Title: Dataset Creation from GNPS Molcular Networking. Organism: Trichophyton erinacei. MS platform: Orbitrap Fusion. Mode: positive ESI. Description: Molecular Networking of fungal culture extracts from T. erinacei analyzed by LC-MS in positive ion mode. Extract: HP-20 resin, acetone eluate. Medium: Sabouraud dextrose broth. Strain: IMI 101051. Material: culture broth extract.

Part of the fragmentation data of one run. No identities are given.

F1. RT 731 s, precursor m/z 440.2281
325.157 | 100;
286.108 | 92;
422.238 | 33;
326.193 | 13;
287.184 | 12;
268.134 | 11;
250.106 | 7;
383.179 | 6;
154.989 | 6;
423.318 | 5;
171.138 | 4

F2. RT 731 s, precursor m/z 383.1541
286.085 | 100;
287.008 | 21;
173.105 | 10;
268.189 | 9;
296.061 | 8;
171.006 | 7;
211.219 | 6

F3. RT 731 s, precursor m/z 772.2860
754.346 | 100;
753.321 | 74;
658.277 | 70;
737.304 | 54;
726.158 | 41;
755.111 | 35;
708.283 | 33;
705.977 | 30;
736.261 | 28;
735.405 | 27;
744.292 | 27;
745.309 | 23;
705.077 | 22;
739.710 | 21;
676.070 | 20;
728.244 | 19;
659.257 | 19;
657.569 | 18;
743.299 | 17;
383.147 | 17;
584.377 | 17;
681.205 | 17;
378.012 | 17;
682.045 | 16;
732.268 | 16;
625.212 | 16;
762.820 | 15;
643.282 | 14

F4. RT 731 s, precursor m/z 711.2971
612.240 | 100;
599.279 | 25;
613.194 | 19;
584.208 | 13;
465.236 | 11;
693.261 | 8;
683.254 | 8;
694.319 | 7;
684.252 | 6;
585.219 | 5;
571.276 | 5;
514.224 | 4

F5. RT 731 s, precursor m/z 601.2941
573.313 | 100;
572.293 | 38;
488.177 | 30;
574.353 | 27;
583.269 | 17;
431.303 | 13;
453.368 | 8;
318.129 | 7;
556.232 | 6;
489.193 | 6;
487.341 | 4;
584.195 | 4

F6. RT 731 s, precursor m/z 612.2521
465.167 | 100;
584.273 | 52;
466.159 | 41;
585.254 | 17;
448.104 | 6;
595.275 | 5

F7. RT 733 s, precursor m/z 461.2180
376.161 | 100;
443.232 | 19;
377.156 | 17;
433.259 | 16;
348.170 | 15;
279.161 | 12;
330.173 | 8;
444.157 | 6;
442.208 | 5;
434.107 | 5

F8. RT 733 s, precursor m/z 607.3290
508.244 | 100;
509.247 | 22;
413.240 | 13;
579.324 | 8;
480.280 | 7;
409.223 | 6

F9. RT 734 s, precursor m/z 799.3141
781.379 | 100;
702.298 | 93;
684.379 | 86;
782.271 | 46;
771.302 | 25;
683.221 | 23;
703.300 | 21;
687.217 | 18;
764.273 | 17;
656.230 | 17;
583.157 | 15;
627.159 | 15;
652.181 | 14;
685.430 | 13;
682.023 | 12;
626.134 | 11;
511.138 | 10;
754.164 | 10;
621.209 | 10;
532.318 | 9;
760.168 | 9;
724.575 | 9;
515.171 | 9;
772.421 | 8;
717.084 | 8;
763.083 | 8;
653.166 | 8;
283.950 | 8

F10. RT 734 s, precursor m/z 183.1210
155.118 | 100;
138.159 | 94;
127.069 | 14;
70.090 | 5;
156.098 | 5

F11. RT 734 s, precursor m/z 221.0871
216.131 | 100;
193.038 | 84;
218.022 | 71;
214.976 | 53;
202.985 | 48;
204.940 | 43;
193.950 | 28

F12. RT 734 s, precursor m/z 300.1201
282.106 | 100;
281.142 | 81;
283.138 | 74;
272.203 | 61;
271.004 | 44;
257.154 | 32;
253.027 | 29;
232.080 | 24;
231.067 | 24;
242.306 | 23;
241.092 | 23;
253.924 | 20;
255.032 | 20;
215.114 | 19;
212.978 | 18;
227.211 | 18;
270.229 | 16;
256.016 | 15;
238.943 | 13;
228.090 | 12;
243.729 | 12;
179.964 | 11;
200.130 | 11;
230.142 | 10;
182.133 | 10;
199.066 | 8;
238.282 | 8;
285.176 | 8

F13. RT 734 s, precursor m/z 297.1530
229.090 | 100;
212.018 | 84;
279.115 | 52;
184.110 | 48;
269.180 | 48;
280.138 | 33;
186.048 | 27;
230.169 | 26;
212.937 | 25;
198.095 | 21;
240.928 | 19;
255.039 | 19;
251.235 | 18;
241.828 | 10;
254.143 | 8;
200.003 | 8;
178.907 | 8;
193.177 | 8;
202.091 | 7;
270.070 | 6;
231.005 | 6;
256.097 | 6;
199.040 | 6;
225.975 | 5;
223.885 | 5;
163.037 | 5;
222.007 | 4;
243.055 | 4

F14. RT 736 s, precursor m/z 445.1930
427.132 | 100;
429.130 | 55;
426.166 | 48;
428.066 | 48;
417.166 | 47;
399.233 | 33;
400.169 | 31;
416.176 | 30;
418.148 | 21;
401.163 | 19;
331.308 | 18;
283.162 | 18;
408.254 | 17;
430.029 | 17;
415.058 | 15;
332.156 | 15;
313.918 | 15;
402.177 | 14;
398.019 | 14;
271.050 | 14;
381.404 | 14;
328.136 | 12;
316.045 | 10;
302.141 | 10;
272.143 | 10;
341.092 | 10;
357.045 | 10;
397.106 | 10

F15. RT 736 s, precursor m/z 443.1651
425.239 | 100;
426.169 | 95;
415.210 | 95;
416.237 | 45;
398.096 | 33;
383.071 | 17;
382.189 | 14;
398.971 | 13;
400.113 | 12;
345.191 | 12;
354.133 | 11;
395.076 | 10;
329.056 | 10;
232.065 | 10;
330.108 | 9;
235.084 | 9;
158.079 | 9;
300.323 | 9;
302.157 | 8;
293.067 | 7;
153.034 | 7;
369.189 | 7;
427.065 | 7;
240.969 | 7;
343.058 | 6;
315.095 | 6;
269.036 | 6;
318.072 | 6

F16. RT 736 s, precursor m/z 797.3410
682.287 | 100;
683.271 | 29;
779.295 | 23;
654.241 | 18;
625.207 | 18;
780.256 | 11;
769.342 | 11;
579.271 | 11;
655.240 | 10;
358.089 | 8;
626.253 | 8;
778.299 | 6;
383.132 | 6;
770.351 | 6;
580.354 | 5;
440.162 | 5;
684.278 | 4;
761.290 | 4

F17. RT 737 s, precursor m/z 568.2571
285.117 | 100;
454.236 | 23;
550.289 | 13;
286.083 | 10;
398.168 | 8;
551.259 | 7;
426.237 | 5

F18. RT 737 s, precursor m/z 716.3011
575.309 | 100;
659.237 | 83;
660.289 | 35;
576.223 | 32;
431.194 | 23;
403.205 | 19;
285.139 | 16;
614.188 | 15;
546.185 | 14;
632.253 | 13;
601.241 | 11;
529.209 | 10;
613.287 | 10;
518.208 | 9;
586.328 | 9;
365.136 | 8;
449.131 | 8;
404.111 | 7;
672.242 | 7;
519.944 | 7;
528.136 | 7;
698.242 | 7;
697.271 | 6;
432.111 | 6;
286.033 | 6;
699.265 | 6;
587.180 | 5;
619.305 | 4

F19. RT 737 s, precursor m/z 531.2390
418.143 | 100;
503.183 | 45;
284.138 | 14;
256.119 | 12;
419.142 | 9;
171.093 | 4

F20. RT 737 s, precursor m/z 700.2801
682.285 | 100;
681.273 | 90;
683.225 | 62;
664.226 | 30;
570.060 | 22;
586.193 | 20;
663.263 | 17;
634.241 | 15;
665.266 | 15;
671.196 | 14;
629.308 | 14;
672.295 | 14;
655.235 | 13;
633.228 | 13;
580.230 | 13;
555.242 | 12;
603.226 | 12;
637.174 | 12;
691.523 | 11;
557.361 | 10;
661.652 | 10;
636.118 | 10;
585.089 | 10;
611.405 | 10;
654.195 | 9;
644.297 | 9;
437.092 | 9;
613.223 | 8

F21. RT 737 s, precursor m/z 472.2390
284.167 | 100;
189.130 | 97;
171.016 | 27;
302.274 | 24;
190.096 | 15;
285.138 | 15;
256.101 | 6;
226.014 | 5;
339.093 | 5;
397.269 | 4

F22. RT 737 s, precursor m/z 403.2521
329.175 | 100;
301.278 | 30;
386.268 | 28;
318.155 | 23;
330.148 | 6

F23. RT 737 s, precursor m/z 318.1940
261.122 | 100;
233.131 | 56;
273.175 | 41;
120.102 | 19;
262.121 | 12;
234.009 | 9

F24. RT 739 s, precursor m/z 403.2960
329.194 | 100;
301.240 | 32;
386.230 | 30;
318.176 | 24;
330.174 | 12

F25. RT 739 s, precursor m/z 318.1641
261.155 | 100;
233.183 | 44;
273.149 | 27;
120.116 | 16;
262.150 | 8;
234.073 | 4

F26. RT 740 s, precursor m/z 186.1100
144.047 | 100;
168.064 | 39;
158.083 | 18;
145.106 | 7;
169.129 | 4

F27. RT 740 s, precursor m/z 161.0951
144.042 | 100

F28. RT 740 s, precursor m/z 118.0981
91.111 | 100;
113.118 | 34;
99.063 | 16;
74.085 | 13

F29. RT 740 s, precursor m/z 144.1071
117.038 | 100;
139.021 | 47;
140.045 | 25;
128.084 | 24;
129.086 | 21;
115.857 | 16;
114.907 | 6

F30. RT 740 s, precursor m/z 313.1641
170.123 | 100;
267.164 | 33;
171.175 | 16;
270.073 | 7;
216.159 | 5;
268.180 | 5

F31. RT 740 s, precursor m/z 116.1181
70.023 | 100

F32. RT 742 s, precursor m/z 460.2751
443.298 | 100;
386.183 | 98;
375.220 | 44;
273.118 | 34;
444.272 | 30;
387.254 | 24;
442.341 | 18;
415.242 | 14;
347.190 | 12;
245.129 | 10;
376.146 | 9;
296.221 | 8;
274.008 | 6;
188.165 | 6;
416.276 | 5;
211.154 | 5;
358.189 | 5

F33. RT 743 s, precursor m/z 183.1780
155.140 | 100;
138.154 | 92;
127.100 | 16;
139.140 | 10;
156.161 | 8;
69.977 | 6

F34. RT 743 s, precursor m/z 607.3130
508.254 | 100;
509.249 | 20;
413.261 | 12;
579.313 | 9;
480.250 | 6;
409.200 | 4

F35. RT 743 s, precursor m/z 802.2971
727.301 | 100;
531.198 | 43;
784.288 | 26;
699.328 | 25;
783.371 | 24;
474.258 | 22;
329.183 | 17;
758.222 | 10;
272.195 | 9;
628.251 | 7;
361.125 | 7;
728.452 | 6;
596.429 | 6;
726.216 | 5;
737.161 | 5;
757.249 | 4;
333.016 | 4

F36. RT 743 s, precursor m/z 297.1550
212.083 | 100;
229.137 | 58;
269.148 | 53;
279.222 | 44;
184.108 | 35;
230.112 | 28;
213.166 | 27;
280.111 | 25;
241.046 | 24;
186.210 | 18;
253.099 | 12;
200.062 | 12;
242.112 | 11;
255.176 | 11;
198.097 | 11;
270.184 | 10;
252.132 | 10;
185.105 | 9;
231.067 | 8;
177.099 | 7;
270.853 | 7;
140.028 | 7;
224.143 | 6;
267.127 | 5;
263.168 | 5;
278.060 | 5;
202.013 | 5;
253.993 | 5

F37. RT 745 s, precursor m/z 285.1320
239.120 | 100;
240.101 | 18;
257.142 | 15;
267.091 | 12;
190.055 | 6;
268.022 | 5;
269.111 | 4

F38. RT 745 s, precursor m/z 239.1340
211.166 | 100;
132.075 | 26;
194.111 | 19;
222.066 | 14;
212.119 | 11;
147.094 | 9;
119.108 | 9;
91.090 | 8;
210.243 | 6;
120.058 | 6;
148.070 | 4

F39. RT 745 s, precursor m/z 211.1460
119.050 | 100;
194.162 | 94;
120.054 | 79;
182.034 | 27;
195.103 | 19;
184.103 | 16;
183.033 | 13;
108.077 | 12;
168.064 | 11;
130.092 | 10;
80.000 | 9;
195.932 | 9;
133.106 | 8;
169.074 | 7;
205.135 | 7;
132.119 | 7;
206.155 | 5;
170.139 | 5;
193.069 | 5;
165.097 | 4;
180.134 | 4;
184.883 | 4;
121.017 | 4

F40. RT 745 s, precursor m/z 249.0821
221.168 | 100;
222.102 | 37;
220.218 | 31;
206.125 | 31;
232.004 | 30;
231.126 | 28;
207.090 | 23;
193.075 | 20;
230.097 | 16;
205.016 | 16;
204.002 | 16;
150.076 | 8;
195.029 | 8;
222.988 | 8;
166.905 | 8;
185.188 | 7;
188.061 | 6;
194.104 | 6;
203.022 | 6;
192.080 | 6;
190.036 | 6;
208.100 | 5;
182.045 | 5

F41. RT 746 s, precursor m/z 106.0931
79.175 | 100;
80.108 | 26

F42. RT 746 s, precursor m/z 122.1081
94.094 | 100;
95.030 | 13;
105.062 | 9;
104.028 | 7;
92.899 | 5;
79.040 | 4;
80.079 | 4

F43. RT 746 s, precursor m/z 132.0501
117.055 | 100;
115.073 | 91;
103.959 | 29;
103.043 | 27;
85.000 | 20;
91.861 | 15;
116.133 | 9

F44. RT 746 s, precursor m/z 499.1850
482.211 | 100;
480.164 | 84;
481.143 | 68;
454.169 | 53;
471.182 | 47;
470.083 | 40;
472.031 | 23;
452.193 | 20;
339.064 | 20;
456.155 | 20;
453.053 | 18;
462.140 | 17;
450.236 | 16;
455.156 | 15;
384.139 | 15;
334.096 | 14;
336.132 | 14;
463.197 | 13;
340.064 | 12;
295.200 | 12;
437.130 | 12;
368.037 | 12;
365.235 | 11;
356.108 | 11;
306.061 | 11;
403.205 | 11;
490.180 | 11;
326.107 | 10

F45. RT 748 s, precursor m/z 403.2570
329.201 | 100;
301.232 | 30;
386.262 | 29;
318.183 | 23;
330.174 | 8

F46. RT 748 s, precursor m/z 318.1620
261.110 | 100;
233.156 | 52;
273.208 | 28;
262.008 | 16;
120.101 | 15

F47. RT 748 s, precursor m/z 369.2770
295.249 | 100;
267.274 | 24;
352.229 | 21;
296.217 | 16;
284.195 | 15;
239.161 | 7;
256.211 | 6

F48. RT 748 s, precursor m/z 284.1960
239.146 | 100;
227.177 | 59;
199.198 | 36;
171.081 | 23;
228.068 | 7;
256.182 | 4

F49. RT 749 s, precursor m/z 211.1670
119.044 | 100;
194.131 | 96;
120.093 | 68;
183.154 | 51;
192.089 | 38;
150.130 | 26;
184.171 | 25;
182.075 | 25;
195.114 | 24;
193.134 | 20;
168.126 | 18;
108.104 | 14;
132.115 | 14;
80.036 | 13;
133.102 | 11;
155.070 | 10;
185.136 | 10;
153.983 | 10;
91.010 | 8;
181.069 | 7;
120.977 | 7;
130.156 | 6;
125.155 | 6;
165.999 | 6;
167.056 | 6;
170.051 | 5;
144.156 | 5;
169.172 | 5

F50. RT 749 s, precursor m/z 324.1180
306.151 | 100;
171.024 | 96;
280.148 | 91;
172.015 | 90;
263.077 | 90;
307.098 | 81;
144.133 | 68;
293.136 | 48;
202.049 | 48;
120.138 | 38;
278.087 | 37;
281.158 | 30;
264.081 | 29;
221.112 | 25;
295.075 | 21;
239.076 | 20;
279.104 | 20;
296.160 | 19;
149.053 | 18;
246.026 | 18;
305.222 | 16;
231.016 | 16;
135.027 | 14;
294.162 | 13;
214.150 | 13;
173.100 | 13;
188.082 | 12;
123.048 | 12

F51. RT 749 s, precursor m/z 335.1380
307.166 | 100;
306.174 | 52;
317.143 | 51;
316.113 | 35;
290.079 | 35;
291.088 | 30;
289.156 | 30;
288.170 | 26;
308.110 | 20;
318.114 | 19;
273.129 | 12;
292.152 | 12;
238.054 | 11;
218.131 | 8;
261.105 | 8;
293.118 | 8;
262.099 | 8;
278.095 | 7;
305.115 | 6;
188.065 | 6;
247.068 | 6;
176.155 | 6;
319.108 | 6;
245.186 | 5;
221.106 | 5;
287.144 | 5;
263.079 | 5;
237.071 | 5
